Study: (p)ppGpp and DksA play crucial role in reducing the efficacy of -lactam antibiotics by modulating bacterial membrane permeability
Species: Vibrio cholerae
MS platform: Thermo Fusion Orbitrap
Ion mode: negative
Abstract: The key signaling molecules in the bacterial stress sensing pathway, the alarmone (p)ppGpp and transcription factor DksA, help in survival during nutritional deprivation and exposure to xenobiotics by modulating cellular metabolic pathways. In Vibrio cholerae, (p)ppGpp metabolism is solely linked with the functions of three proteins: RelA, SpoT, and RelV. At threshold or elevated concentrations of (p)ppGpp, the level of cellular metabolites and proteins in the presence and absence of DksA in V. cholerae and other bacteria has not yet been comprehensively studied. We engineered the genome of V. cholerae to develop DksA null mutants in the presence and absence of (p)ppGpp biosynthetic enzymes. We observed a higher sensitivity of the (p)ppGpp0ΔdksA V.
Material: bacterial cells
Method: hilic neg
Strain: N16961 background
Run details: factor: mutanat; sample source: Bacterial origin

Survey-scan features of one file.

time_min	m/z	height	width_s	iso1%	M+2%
20.29	346.2964	1.1e4	7	-	-
20.29	468.7270	6.0e3	94	-	-
20.29	156.0050	5.5e3	23	-	-
20.32	318.8644	1.3e4	78	-	-
20.32	402.7559	1.1e4	96	-	-
20.32	392.7971	9.1e3	83	-	-
20.32	466.7295	6.8e3	105	-	-
20.32	544.7224	6.6e3	35	-	-
20.32	372.7944	6.3e3	87	-	-
20.32	171.0674	4.9e3	30	-	-
20.35	136.8916	2.6e4	103	-	-
20.35	236.9186	1.9e4	90	-	-
20.35	410.7687	9.9e3	69	-	-
20.35	428.7917	8.7e3	99	-	-
20.35	508.7456	6.9e3	69	-	-
20.35	490.7741	6.5e3	98	-	-
20.35	396.8388	6.3e3	64	-	-
20.35	108.0213	5.5e3	18	-	-
20.35	298.8806	5.4e3	89	-	-
20.38	326.8252	2.3e4	96	-	-
20.38	272.8381	1.8e4	101	-	-
20.38	370.8151	1.6e4	90	-	-
20.38	116.9594	1.6e4	66	-	-
20.38	524.7718	7.1e3	85	-	-
20.41	426.8006	6.5e3	74	-	-
20.43	158.9700	5.6e4	53	-	-
20.43	482.7610	6.7e3	101	-	-
20.46	114.9801	4.9e4	105	-	-
20.46	238.8594	1.1e4	76	-	-
20.46	348.7863	7.5e3	69	-	-
20.46	80.9166	6.6e3	112	-	-
20.46	566.7042	6.5e3	85	-	-
20.46	196.9834	5.2e3	53	-	-
20.46	508.7275	4.7e3	67	-	-
20.49	230.8403	1.9e4	117	-	-
20.49	384.7839	8.6e3	101	-	-
20.49	416.8414	8.2e3	69	-	-
20.49	482.7036	8.2e3	85	-	-
20.49	384.7266	7.9e3	87	-	-
20.49	580.6806	5.7e3	50	-	-
20.49	294.8773	5.2e3	44	-	-
20.52	236.8613	4.6e4	85	-	-
20.52	212.8741	1.6e4	92	-	-
20.52	161.9445	1.4e4	126	-	-
20.52	328.8229	1.2e4	101	-	-
20.52	274.8355	1.1e4	76	-	-
20.52	108.0214	6.2e3	14	-	-
20.52	598.7077	5.2e3	50	-	-
20.52	143.9784	4.8e3	9	-	-
20.55	344.7913	2.5e4	113	-	-
20.55	312.8488	8.0e3	106	-	-
20.58	228.8481	3.5e4	103	-	-
20.58	302.7807	1.7e4	103	-	-
20.58	310.8514	1.6e4	108	-	-
20.58	212.9573	8.8e3	66	-	-
20.58	294.8199	7.9e3	89	-	-
20.58	446.7453	6.1e3	89	-	-
20.61	232.8374	1.4e4	85	-	-
20.61	484.7011	7.9e3	98	-	-
20.61	354.8412	5.5e3	51	-	-
20.64	312.7915	1.0e4	87	-	-
20.64	288.8041	8.8e3	74	-	-
20.64	582.6784	6.4e3	67	-	-
20.67	520.6958	7.7e3	51	-	-
20.67	118.9181	7.0e3	135	-	-
20.67	444.7477	6.1e3	115	-	-
20.67	470.7899	5.9e3	90	-	-
20.70	346.7887	2.4e4	122	-	-
20.70	90.9357	2.2e4	96	-	-
20.70	442.7685	1.7e4	105	-	-
20.70	446.7635	6.9e3	44	-	-
20.70	542.7253	5.3e3	28	-	-
20.70	500.7295	4.9e3	67	-	-
20.73	134.9255	3.9e4	135	-	-
20.73	310.7940	1.9e4	78	-	-
20.73	346.7706	1.2e4	87	-	-
20.73	286.8069	1.1e4	78	-	-
20.73	516.7011	7.2e3	138	-	-
20.73	160.9681	4.7e3	25	-	-
20.76	330.8147	1.2e4	119	-	-
20.76	378.7110	9.2e3	89	-	-
20.76	386.7814	8.2e3	57	-	-
20.76	336.8177	5.8e3	71	-	-
20.76	418.7814	5.7e3	83	-	-
20.76	522.7793	5.4e3	14	-	-
20.79	158.9700	4.1e4	39	-	-
20.79	246.8142	3.9e4	122	-	-
20.79	492.6567	6.7e3	106	-	-
20.82	328.8174	1.5e4	122	-	-
20.82	444.7659	1.4e4	103	-	-
20.82	376.7134	8.4e3	89	-	-
20.82	436.7526	7.9e3	94	-	-
20.82	460.7140	6.8e3	69	-	-
20.82	498.7351	6.5e3	106	-	-
20.82	536.6433	4.7e3	20	-	-
20.85	304.7729	1.4e4	103	-	-
20.85	250.8091	9.2e3	87	-	-
20.85	518.6983	8.3e3	90	-	-
20.85	502.7244	7.4e3	108	-	-
20.85	134.9444	6.4e3	69	-	-
20.88	422.7188	1.0e4	71	-	-
20.88	496.6513	8.0e3	85	-	-
20.88	518.6152	5.5e3	18	-	-
20.91	136.9225	1.4e4	94	-	-
20.91	230.8453	1.3e4	98	-	-
20.91	400.7579	1.3e4	101	-	-
20.91	382.7001	7.1e3	97	-	-
20.91	225.1861	5.5e3	60	-	-
20.91	558.6908	5.5e3	55	-	-
20.91	576.6579	5.3e3	57	-	-
20.91	350.7655	4.7e3	16	-	-
20.94	248.8114	3.1e4	106	-	-
20.94	348.7680	1.2e4	73	-	-
20.94	320.8042	8.0e3	62	-	-
20.94	460.6566	6.6e3	78	-	-
20.97	420.7213	1.8e4	76	-	-
20.97	458.7166	6.4e3	69	-	-
20.97	558.6335	6.2e3	80	-	-
20.97	306.7754	4.8e3	66	-	-
21.00	418.7240	1.3e4	115	-	-
21.00	402.7495	7.6e3	80	-	-
21.00	420.7787	6.5e3	103	-	-
21.00	133.9496	6.1e3	25	-	-
21.00	484.7584	5.9e3	78	-	-
21.00	214.8713	5.3e3	90	-	-
21.00	132.0566	5.1e3	21	-	-
21.03	556.6361	5.1e3	55	-	-
21.03	347.7659	4.9e3	41	-	-
21.05	386.7240	6.7e3	85	-	-
21.05	542.6598	6.4e3	74	-	-
21.05	340.7729	6.2e3	89	-	-
21.05	540.6626	6.0e3	39	-	-
21.05	108.0215	5.7e3	39	-	-
21.05	438.7503	5.1e3	12	-	-
21.05	352.2132	4.7e3	32	-	-
21.08	404.7470	1.0e4	82	-	-
21.08	496.6334	6.9e3	73	-	-
21.08	534.6462	5.4e3	35	-	-
21.08	452.6437	5.2e3	44	-	-
21.08	444.6825	5.1e3	51	-	-
21.11	322.8015	1.0e4	92	-	-
21.11	434.7553	7.6e3	76	-	-
21.11	100.9644	5.3e3	96	-	-
21.11	406.7446	5.2e3	98	-	-
21.11	326.1109	4.7e3	21	-	-
21.14	92.9327	6.6e3	145	-	-
21.14	362.7368	6.0e3	82	-	-
21.17	324.7415	1.4e4	92	-	-
21.17	308.7676	7.2e3	71	-	-
21.17	436.6694	5.5e3	71	-	-
21.17	466.5912	5.1e3	14	-	-
21.20	320.7469	2.8e4	101	-	-
21.20	93.0092	5.3e3	57	-	-
21.20	534.5892	5.2e3	53	-	-
21.20	692.5223	5.0e3	11	-	-
21.20	360.7394	4.8e3	51	-	-
21.23	322.7441	3.3e4	115	-	-
21.23	304.7781	1.6e4	96	-	-
21.23	338.7754	1.3e4	112	-	-
21.23	480.6773	6.0e3	71	-	-
21.26	306.7702	1.5e4	101	-	-
21.26	380.7025	9.8e3	69	-	-
21.26	478.6796	7.9e3	78	-	-
21.26	285.2712	5.6e3	80	-	-
21.26	630.5220	5.2e3	18	-	-
21.26	458.6591	5.2e3	69	-	-
21.26	572.5816	4.7e3	50	-	-
21.29	568.5866	7.5e3	106	-	-
21.29	474.6905	5.7e3	90	-	-
21.32	394.6795	1.4e4	76	-	-
21.32	552.6133	8.6e3	76	-	-
21.32	74.9617	5.9e3	152	-	-
21.32	374.9855	5.0e3	21	-	-
21.32	418.7814	4.6e3	30	-	-
21.38	668.4782	5.3e3	51	-	-
21.38	459.0425	4.6e3	76	-	-
21.41	498.6306	4.7e3	62	-	-
21.44	396.6767	1.9e4	78	-	-
21.44	554.6102	6.6e3	101	-	-
21.44	376.6843	6.3e3	44	-	-
21.44	434.6720	4.9e3	21	-	-
21.47	117.9546	8.6e3	121	-	-
21.47	118.9516	8.0e3	140	-	-
21.47	520.6779	6.6e3	87	-	-
21.47	482.7035	5.8e3	14	-	-
21.47	586.5297	4.8e3	23	-	-
21.47	243.0063	4.7e3	50	-	-
21.47	154.0369	4.7e3	32	-	-
21.50	127.0011	4.1e4	60	-	-
21.50	280.8876	8.7e3	83	-	-
21.53	602.5015	8.2e3	85	-	-
21.53	458.6301	5.1e3	74	-	-
21.53	682.4256	4.9e3	21	-	-
21.56	454.6349	1.1e4	85	-	-
21.59	570.5840	8.5e3	94	-	-
21.59	108.0215	8.1e3	76	-	-
21.59	544.5996	5.3e3	30	-	-
21.62	468.5823	6.7e3	21	-	-
21.65	71.0136	5.8e3	103	-	-
21.65	414.8505	5.3e3	57	-	-
